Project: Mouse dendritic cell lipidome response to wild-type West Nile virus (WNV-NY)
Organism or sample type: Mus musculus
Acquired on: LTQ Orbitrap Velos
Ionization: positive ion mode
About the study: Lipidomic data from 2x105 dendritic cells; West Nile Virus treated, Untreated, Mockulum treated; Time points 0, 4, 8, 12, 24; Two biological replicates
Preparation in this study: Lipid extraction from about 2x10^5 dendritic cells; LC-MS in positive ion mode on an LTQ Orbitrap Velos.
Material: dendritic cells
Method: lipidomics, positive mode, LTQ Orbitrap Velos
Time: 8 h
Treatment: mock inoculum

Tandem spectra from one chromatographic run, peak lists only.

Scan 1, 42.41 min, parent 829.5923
strong (>30%): 219.162
medium (5-30%): 203.158 571.485 573.559 574.615 575.501 601.686 679.443 811.544 812.593

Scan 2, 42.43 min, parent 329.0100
strong (>30%): 98.985
medium (5-30%): 174.994 176.991 195.038 268.266
weak (<5%): 116.969

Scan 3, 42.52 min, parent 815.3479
strong (>30%): 195.038
medium (5-30%): 116.969 184.075
weak (<5%): 181.129 200.037 219.179 323.814 384.394 397.133 511.455

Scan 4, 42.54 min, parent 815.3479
strong (>30%): 194.962
medium (5-30%): 559.618 573.637
weak (<5%): 545.302 560.502 630.524 674.614 796.900 797.755 798.751

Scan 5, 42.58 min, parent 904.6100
strong (>30%): 604.755 605.729 887.838
medium (5-30%): 611.039 621.724 623.669 624.713 728.577 886.617 889.459

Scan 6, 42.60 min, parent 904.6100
strong (>30%): 604.430 605.639 624.657 844.536 886.879 887.834 904.614
medium (5-30%): 603.625 622.537 843.444

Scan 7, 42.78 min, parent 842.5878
strong (>30%): 559.508 585.605 587.693 600.596 728.626 757.604 784.411 787.467 824.682 825.411

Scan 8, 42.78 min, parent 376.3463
strong (>30%): 91.055 245.000 264.053 321.032
medium (5-30%): 147.022 151.017 163.018 175.017 239.048 320.115

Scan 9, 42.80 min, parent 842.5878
strong (>30%): 559.251 571.636 573.549 585.606 587.629 607.239 757.960 783.239 787.539 825.675

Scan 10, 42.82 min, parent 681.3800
strong (>30%): 622.488
medium (5-30%): 311.263 600.726 621.479 623.633 627.300 646.548 663.476
weak (<5%): 310.281 636.499

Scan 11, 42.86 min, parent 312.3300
strong (>30%): 277.281 295.269
medium (5-30%): 294.267
weak (<5%): 123.152 186.158 200.253 213.087 214.238 240.246 256.206

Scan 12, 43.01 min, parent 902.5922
strong (>30%): 603.717
medium (5-30%): 602.548 860.453 885.825
weak (<5%): 367.413 529.437 601.706 618.570 828.672 884.600
